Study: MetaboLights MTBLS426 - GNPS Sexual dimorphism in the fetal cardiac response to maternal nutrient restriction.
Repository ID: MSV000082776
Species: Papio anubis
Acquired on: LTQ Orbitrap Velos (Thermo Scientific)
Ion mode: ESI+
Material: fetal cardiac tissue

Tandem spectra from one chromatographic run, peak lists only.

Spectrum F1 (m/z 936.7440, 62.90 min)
above 50% of base peak | 551.652; 575.666
10-50% | 465.507; 467.502; 477.547; 479.498; 491.535; 493.557; 503.510; 505.546; 517.572; 549.633; 550.665; 577.669; 629.697; 867.920; 876.815; 919.030

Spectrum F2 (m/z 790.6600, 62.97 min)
above 50% of base peak | 184.073
10-50% | 185.077; 186.077
below 10% | 125.000

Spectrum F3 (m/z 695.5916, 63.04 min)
above 50% of base peak | 411.439; 419.029; 677.779
10-50% | 309.277; 327.277; 339.409; 355.360; 409.904; 412.450; 422.429; 571.636; 576.680; 597.581; 621.681; 639.725; 660.668; 676.876; 678.782

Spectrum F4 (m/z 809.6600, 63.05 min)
above 50% of base peak | 626.584
10-50% | 146.982; 184.073; 750.578
below 10% | 185.077; 417.336; 418.340; 586.592; 604.602; 627.591

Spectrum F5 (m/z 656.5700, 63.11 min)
above 50% of base peak | 382.406; 383.400; 551.623
10-50% | 381.396; 384.404; 385.399; 410.433; 411.445; 550.660; 639.683
below 10% | 355.357; 356.341; 357.369; 409.451; 549.653; 579.657; 638.831

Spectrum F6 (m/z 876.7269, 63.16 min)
above 50% of base peak | 735.742; 825.793; 841.783
10-50% | 547.626; 561.532; 571.553; 573.594; 587.562; 727.683; 741.687; 823.794; 858.803; 859.902
below 10% | 505.504; 569.616; 603.647; 713.646; 794.738

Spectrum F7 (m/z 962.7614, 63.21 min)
above 50% of base peak | 577.622
10-50% | 575.634; 601.615; 655.611; 893.840; 911.834
below 10% | 339.323; 491.461; 493.504; 503.471; 517.506; 519.507; 551.600; 576.759; 629.592; 827.725; 839.817; 851.859

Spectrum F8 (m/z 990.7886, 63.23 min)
above 50% of base peak | 605.743
10-50% | 577.705; 579.712; 603.734; 655.647; 657.701; 683.654; 922.025; 940.016
below 10% | 571.676; 573.549; 578.698; 637.680; 639.666; 673.682; 902.923; 930.946; 972.949

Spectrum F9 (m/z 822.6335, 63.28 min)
above 50% of base peak | 183.999
10-50% | 554.424; 762.706; 763.709
below 10% | 508.451; 526.402; 681.660; 779.729

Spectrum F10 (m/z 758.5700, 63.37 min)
above 50% of base peak | 184.008; 392.328
10-50% | 281.039; 364.303; 367.365; 446.414; 503.090; 740.733
below 10% | 299.063; 313.348; 341.163; 355.122; 395.396; 429.148; 617.772; 698.604

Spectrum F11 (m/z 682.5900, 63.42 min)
above 50% of base peak | 410.395; 411.387; 577.596
10-50% | 381.341; 382.343; 383.344; 409.426; 437.398; 549.579; 576.639; 665.680
below 10% | 384.362; 385.351; 435.402; 436.427; 548.568; 575.690; 664.857

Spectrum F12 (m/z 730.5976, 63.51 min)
above 50% of base peak | 383.404; 409.429; 625.672; 713.743
10-50% | 287.287; 313.299; 392.373; 431.484; 457.438
below 10% | 184.069; 201.151; 215.167; 269.254; 295.300; 339.379; 369.365; 695.744; 712.857

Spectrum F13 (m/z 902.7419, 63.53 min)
above 50% of base peak | 851.857; 867.838; 884.857
10-50% | 573.604; 587.638; 613.580; 753.745; 761.785; 767.768; 849.812; 883.881; 885.854
below 10% | 491.395; 571.570; 597.649; 599.623; 629.574; 867.220

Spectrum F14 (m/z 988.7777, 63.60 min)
above 50% of base peak | 577.676; 603.726
10-50% | 517.528; 575.669; 578.708; 579.681; 601.657; 655.674; 681.796; 894.991; 919.944; 937.951
below 10% | 339.378; 519.627; 653.623; 929.105; 953.939; 970.930

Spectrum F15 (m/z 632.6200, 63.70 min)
above 50% of base peak | 264.269; 265.272
10-50% | 252.269; 253.272; 266.275; 282.279; 283.282
below 10% | 95.085; 121.101; 254.276; 284.285; 613.611; 614.616; 632.629

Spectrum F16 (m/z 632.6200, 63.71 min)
above 50% of base peak | 613.800
10-50% | 265.321; 601.769; 614.719
below 10% | 266.298; 282.351; 283.331; 602.794

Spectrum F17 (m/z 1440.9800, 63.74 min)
above 50% of base peak | 1423.216
10-50% | 524.359; 562.386; 669.712; 715.956; 735.724; 754.717; 811.791; 813.661; 814.784; 840.770; 843.458; 1001.136; 1062.963; 1165.535; 1173.996; 1380.423; 1409.087

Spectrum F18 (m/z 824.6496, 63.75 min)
above 50% of base peak | 183.991
10-50% | 683.741
below 10% | 185.047; 567.644; 764.753; 765.688

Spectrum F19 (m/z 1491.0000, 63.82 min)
above 50% of base peak | 891.582; 892.428; 1474.171
10-50% | 586.701; 600.802; 696.530; 764.720; 836.572; 852.509; 862.557; 873.635; 889.724; 908.725; 1308.137
below 10% | 929.793; 1291.319; 1333.176; 1431.374

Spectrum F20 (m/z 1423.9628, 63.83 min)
above 50% of base peak | 573.599; 599.742
10-50% | 1143.987; 1321.473; 1387.989; 1405.963
below 10% | 311.282; 657.609; 697.766; 768.703; 780.552; 841.659; 874.708; 989.963; 1015.883; 1103.791; 1189.471; 1391.867

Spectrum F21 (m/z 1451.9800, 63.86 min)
above 50% of base peak | 599.727; 600.661; 601.747
10-50% | 1434.195
below 10% | 599.074; 662.690; 743.656; 853.694; 1016.109; 1016.958; 1017.938; 1036.092; 1115.902; 1218.128; 1297.121; 1298.392; 1354.118; 1433.186

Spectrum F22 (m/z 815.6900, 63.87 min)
above 50% of base peak | 184.050
10-50% | 185.026; 797.879
below 10% | 186.044

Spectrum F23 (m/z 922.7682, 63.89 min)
above 50% of base peak | 577.633; 589.599; 615.619; 747.751; 871.779
10-50% | 467.454; 491.495; 493.492; 505.505; 531.510; 605.572; 631.635; 853.866; 887.904; 904.937
below 10% | 587.607; 869.802; 888.923

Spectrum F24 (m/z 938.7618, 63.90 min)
above 50% of base peak | 479.479; 505.495; 577.632
10-50% | 467.466; 493.502; 519.527; 531.489
below 10% | 313.291; 453.444; 491.443; 521.503; 547.513; 551.633; 575.619; 579.661; 639.634; 665.652; 920.902

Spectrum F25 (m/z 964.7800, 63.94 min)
above 50% of base peak | 505.497; 577.648; 578.662; 579.635
10-50% | 493.503; 519.504; 531.532; 551.601; 575.594; 603.662; 605.699; 629.628; 657.638; 895.827; 913.932; 946.896
below 10% | 601.701; 929.920

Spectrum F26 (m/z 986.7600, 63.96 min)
above 50% of base peak | 577.677
10-50% | 575.668; 602.727; 968.926
below 10% | 313.291; 463.560; 517.515; 577.064; 601.787; 603.704; 607.716; 679.725; 695.670; 782.954; 893.012; 918.050; 926.933; 952.062

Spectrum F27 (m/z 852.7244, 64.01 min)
above 50% of base peak | 545.555; 561.572; 801.808; 817.807
10-50% | 447.447; 467.442; 481.445; 521.572; 547.580; 549.577; 563.573; 573.581; 589.588; 703.705; 717.740; 783.896; 799.810; 834.837

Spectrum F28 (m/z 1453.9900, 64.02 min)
above 50% of base peak | 600.622; 601.624; 602.691; 1436.086
10-50% | 599.584; 729.664; 827.664; 855.571; 863.050; 882.077; 1017.912; 1018.968; 1171.820; 1173.780; 1190.023; 1230.792; 1404.318; 1435.295

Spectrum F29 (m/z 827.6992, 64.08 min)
above 50% of base peak | 183.984
10-50% | 524.566; 573.579; 809.820
below 10% | 499.589; 517.442; 523.541; 535.484; 536.521; 545.514; 547.547; 563.539; 564.524; 571.536; 572.607; 599.594; 686.803; 808.867

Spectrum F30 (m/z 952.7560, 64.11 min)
above 50% of base peak | 917.936; 934.932
10-50% | 577.668; 589.641; 661.606; 817.783; 899.866; 901.918; 917.172; 934.085
below 10% | 313.316; 507.562; 573.607; 575.663; 579.662; 599.632; 623.669; 696.729

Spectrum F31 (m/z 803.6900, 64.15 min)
above 50% of base peak | 184.002
10-50% | 185.010; 548.619; 784.867; 785.848
below 10% | 186.083; 545.610; 546.589; 547.684; 549.583; 574.648

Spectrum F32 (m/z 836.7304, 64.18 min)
above 50% of base peak | 184.010; 777.751
10-50% | 475.523; 476.550; 549.662; 562.580; 563.581; 564.648; 565.611; 651.733; 695.733; 818.773
below 10% | 474.447; 537.619; 547.654; 577.610; 776.761; 819.809

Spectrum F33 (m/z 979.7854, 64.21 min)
above 50% of base peak | 961.983
10-50% | 605.729; 929.078; 961.173
below 10% | 577.705; 600.771; 603.787; 604.905; 606.688; 695.750; 696.778; 697.700; 861.782; 903.940; 926.972; 944.005; 945.042; 962.996

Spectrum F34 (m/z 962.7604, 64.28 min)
above 50% of base peak | 577.645
10-50% | 491.477; 517.532; 575.652
below 10% | 313.318; 339.337; 453.464; 477.464; 503.475; 529.515; 543.530; 549.595; 551.626; 552.658; 689.636; 785.833; 810.823; 944.940

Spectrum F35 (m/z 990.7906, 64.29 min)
above 50% of base peak | 577.639; 605.725; 922.009; 939.906
10-50% | 503.458; 519.529; 531.555; 578.651; 579.631; 580.659; 601.604; 603.622; 655.703; 657.624; 683.744; 868.001; 972.995
below 10% | 576.923

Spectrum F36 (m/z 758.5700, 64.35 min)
above 50% of base peak | 184.054; 412.462
10-50% | 411.483; 413.462; 625.657; 740.833; 741.799
below 10% | 293.286; 294.288; 311.299; 312.310; 313.339; 392.380; 484.518; 485.477; 571.645; 597.756; 624.707

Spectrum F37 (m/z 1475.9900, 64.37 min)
above 50% of base peak | 874.645; 875.653; 876.725
10-50% | 599.666; 600.640; 601.650; 602.639; 873.684; 877.699
below 10% | 577.628; 603.656; 848.699; 856.566; 857.695; 858.642; 1041.966; 1352.659; 1378.421

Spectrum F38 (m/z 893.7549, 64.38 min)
above 50% of base peak | 184.073
10-50% | 185.077
below 10% | 125.000

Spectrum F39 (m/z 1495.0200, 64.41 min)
above 50% of base peak | 877.622; 878.669; 895.689
10-50% | 600.760; 896.766; 1477.288
below 10% | 599.602; 741.649; 746.765; 770.822; 775.511; 797.687; 862.891; 868.727; 918.783; 1037.041; 1202.433; 1372.227

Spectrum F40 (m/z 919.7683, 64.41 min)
above 50% of base peak | 184.073
below 10% | 95.085; 125.000; 185.077

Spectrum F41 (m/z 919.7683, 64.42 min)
above 50% of base peak | 901.892
10-50% | 788.703
below 10% | 549.583; 550.618; 579.629; 587.688; 589.589; 613.663; 615.654; 637.612; 639.608; 662.581; 663.567; 665.716; 831.735; 843.899; 884.967; 900.855

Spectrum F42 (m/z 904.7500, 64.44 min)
above 50% of base peak | 853.899; 869.905
10-50% | 573.693; 589.646; 599.685; 615.664; 727.762; 741.789; 851.941
below 10% | 505.539; 571.654; 587.666; 597.661; 755.790; 769.942; 870.915; 886.915; 887.918

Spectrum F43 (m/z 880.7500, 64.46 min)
above 50% of base peak | 829.860; 845.855
10-50% | 577.615; 588.678; 589.611; 591.668; 731.749; 827.867; 862.902
below 10% | 551.672; 562.561; 563.564; 575.625; 576.642; 590.602; 717.737; 745.828; 811.940

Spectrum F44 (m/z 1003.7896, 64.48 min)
above 50% of base peak | 885.931
10-50% | 577.777; 800.779; 813.917; 841.873; 843.932; 886.875; 903.932; 915.907; 985.990
below 10% | 427.403; 594.890; 828.920; 843.085; 855.954; 857.896; 875.949; 927.892

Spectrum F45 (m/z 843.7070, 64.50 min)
above 50% of base peak | 587.579
10-50% | 531.572; 615.617; 825.826
below 10% | 184.033; 495.475; 503.465; 513.574; 549.606; 559.624; 561.689; 569.593; 589.614; 605.610; 633.749; 705.725; 743.763

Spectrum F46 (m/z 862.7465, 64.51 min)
above 50% of base peak | 762.802; 844.881
10-50% | 549.612; 550.605; 551.610; 563.594; 575.692; 576.653; 577.684; 588.618; 589.637; 590.646; 591.600; 761.894; 827.915; 843.910; 845.873
below 10% | 562.620

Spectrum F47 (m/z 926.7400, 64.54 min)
above 50% of base peak | 549.605
10-50% | 873.884; 875.883; 891.887; 908.932
below 10% | 547.532; 565.658; 575.632; 577.674; 619.706; 635.623; 637.622; 833.846; 850.865; 866.780; 891.014; 908.058; 909.943

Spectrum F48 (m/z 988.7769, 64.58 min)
above 50% of base peak | 577.667; 603.711; 628.694
10-50% | 339.419; 517.540; 529.520; 543.525; 571.573; 579.695; 585.712; 597.638; 602.724; 609.657; 840.872; 895.033; 970.967
below 10% | 578.640; 811.837

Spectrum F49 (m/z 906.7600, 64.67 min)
above 50% of base peak | 855.889; 871.906
10-50% | 507.502; 577.652; 587.584; 588.615; 589.598; 615.623; 616.666; 617.641; 771.800; 853.905; 871.274; 888.897
below 10% | 533.552; 575.580; 757.864; 889.896

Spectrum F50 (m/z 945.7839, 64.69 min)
above 50% of base peak | 927.932
10-50% | 869.745
below 10% | 551.578; 552.681; 575.598; 576.658; 577.674; 578.622; 587.651; 615.718; 814.861; 851.979; 857.912; 884.922; 885.865; 910.872; 926.953; 928.902

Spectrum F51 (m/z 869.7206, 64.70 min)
above 50% of base peak | 587.580; 615.635; 851.854
10-50% | 531.535; 559.562; 613.641
below 10% | 477.531; 503.493; 513.549; 541.607; 569.567; 575.583; 589.594; 597.593; 605.610; 631.642; 633.625; 769.783

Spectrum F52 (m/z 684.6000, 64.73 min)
above 50% of base peak | 410.458; 411.453; 551.652
10-50% | 409.455; 412.477; 413.475; 438.478; 439.480; 550.663; 667.774
below 10% | 383.406; 384.410; 385.454; 437.532; 523.699; 549.658

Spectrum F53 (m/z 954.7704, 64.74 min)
above 50% of base peak | 919.865; 936.897
10-50% | 605.642; 901.870; 903.854
below 10% | 575.610; 576.631; 577.682; 589.586; 615.619; 625.707; 637.583; 663.692; 819.767; 836.826; 919.027; 936.071; 937.890

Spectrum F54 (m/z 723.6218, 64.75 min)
above 50% of base peak | 524.727; 599.653; 705.901; 706.887
10-50% | 184.151; 365.379; 410.691; 424.425; 425.471; 431.442; 437.385; 439.464; 467.555; 515.764; 523.651; 549.776; 636.831; 667.812

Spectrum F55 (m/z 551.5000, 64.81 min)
above 50% of base peak | 239.233
10-50% | 123.039; 135.025; 137.079; 220.219; 221.265; 237.224; 238.240; 240.217; 265.276; 266.268; 476.569
below 10% | 151.184; 211.147; 219.208; 294.288; 314.315; 495.560

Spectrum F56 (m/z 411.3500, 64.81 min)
above 50% of base peak | 239.242
10-50% | 95.075; 99.051; 109.067; 123.085; 137.073; 221.208; 237.215; 238.246
below 10% | 97.063; 111.067; 121.026; 125.062; 135.021; 151.122; 165.149; 219.207; 220.201

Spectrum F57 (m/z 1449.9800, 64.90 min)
above 50% of base peak | 599.716; 875.653; 876.711
10-50% | 573.638; 574.820; 600.706; 601.778; 847.737; 848.714; 849.677; 850.706; 851.698; 873.680; 874.635; 877.784; 1169.925; 1432.161
below 10% | 576.761

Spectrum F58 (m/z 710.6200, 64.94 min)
above 50% of base peak | 438.491; 439.496; 577.673
10-50% | 409.461; 410.463; 411.463; 437.527; 576.698; 693.825
below 10% | 464.549; 548.673; 549.653; 575.701; 692.878

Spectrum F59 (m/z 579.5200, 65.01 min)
above 50% of base peak | 239.258; 265.288; 266.289
10-50% | 135.070; 240.255; 247.260; 248.267; 267.264; 313.336; 314.353; 321.370; 322.358
below 10% | 123.063; 137.109; 149.090; 151.121; 165.156; 221.252

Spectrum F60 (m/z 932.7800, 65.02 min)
above 50% of base peak | 881.941; 897.892
10-50% | 533.483; 602.596; 603.635; 613.592; 614.585; 615.599; 616.591; 617.571; 797.796; 869.839; 879.856; 914.886
below 10% | 493.488; 880.969; 897.073; 914.008

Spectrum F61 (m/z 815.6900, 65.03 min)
above 50% of base peak | 184.053
10-50% | 559.593; 797.879
below 10% | 185.029; 186.040; 485.551; 587.682; 797.090

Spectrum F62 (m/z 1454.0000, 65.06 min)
above 50% of base peak | 600.681; 601.610; 602.697
10-50% | 599.623; 603.649; 882.468; 950.542; 1016.994; 1172.020; 1322.906; 1356.266; 1391.076; 1434.929; 1436.122
below 10% | 681.754; 865.114; 918.785; 1281.969

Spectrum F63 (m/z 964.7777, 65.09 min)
above 50% of base peak | 577.636; 579.679
10-50% | 453.429; 477.470; 479.490; 489.482; 493.543; 519.523; 525.477; 531.530; 545.548; 551.557; 605.709; 691.630; 752.804; 798.819
below 10% | 533.544; 946.977

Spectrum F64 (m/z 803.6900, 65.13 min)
above 50% of base peak | 184.016
10-50% | 184.994; 784.813; 785.790
below 10% | 185.991; 546.568; 547.576; 549.662; 575.621

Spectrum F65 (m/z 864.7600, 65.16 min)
above 50% of base peak | 564.597; 565.596; 576.633; 577.638; 592.639; 593.629
10-50% | 563.581; 575.628; 591.644; 805.697
below 10% | 548.619; 549.581; 618.703; 619.636; 681.783; 829.902; 846.928; 847.854

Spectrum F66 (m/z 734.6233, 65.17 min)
above 50% of base peak | 463.552; 573.669
10-50% | 184.099; 437.518; 547.642; 601.695; 717.794
below 10% | 435.528; 465.506; 491.575; 519.584; 545.655; 699.768

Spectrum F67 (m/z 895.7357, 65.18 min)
above 50% of base peak | 613.600; 877.868
10-50% | 557.659; 615.617; 631.619; 639.636
below 10% | 493.571; 539.558; 559.558; 577.632; 595.586; 599.670; 601.634; 614.812; 723.861; 781.821; 783.828; 795.904

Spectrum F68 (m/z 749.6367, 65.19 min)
above 50% of base peak | 184.073
10-50% | 185.077; 186.077
below 10% | 125.000

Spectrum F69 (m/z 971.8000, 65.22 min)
above 50% of base peak | 911.963; 953.982
10-50% | 577.695; 578.715; 811.870; 825.917; 910.911
below 10% | 579.986; 759.863; 785.901; 843.785; 883.981; 894.015; 896.003; 926.026; 929.013; 936.984; 955.028

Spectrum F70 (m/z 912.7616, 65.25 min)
above 50% of base peak | 591.619; 613.605; 625.647; 895.898
10-50% | 491.470; 493.499; 589.638; 599.627; 601.635; 615.633; 639.653; 812.878; 877.854; 894.945
below 10% | 565.624; 617.648; 795.848; 893.958

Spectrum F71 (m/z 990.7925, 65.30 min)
above 50% of base peak | 577.676
10-50% | 479.496; 519.547; 531.526; 545.602; 557.579; 571.611; 579.703; 603.697; 605.705; 972.970
below 10% | 339.384; 717.695; 800.869; 813.917; 824.821; 838.935; 844.959

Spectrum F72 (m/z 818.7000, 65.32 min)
above 50% of base peak | 184.073
10-50% | 185.077; 186.077
below 10% | 125.000; 818.694

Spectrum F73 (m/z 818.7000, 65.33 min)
above 50% of base peak | 184.040
10-50% | 185.030; 186.061; 759.626; 800.916
below 10% | 561.718; 562.684; 589.759; 590.667

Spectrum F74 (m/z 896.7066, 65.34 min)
above 50% of base peak | 614.642; 879.930
10-50% | 558.669; 613.643; 615.641; 616.647; 617.631; 640.756; 641.631; 766.768; 809.827; 838.822; 878.954; 880.999
below 10% | 632.700; 642.757; 778.717; 862.933
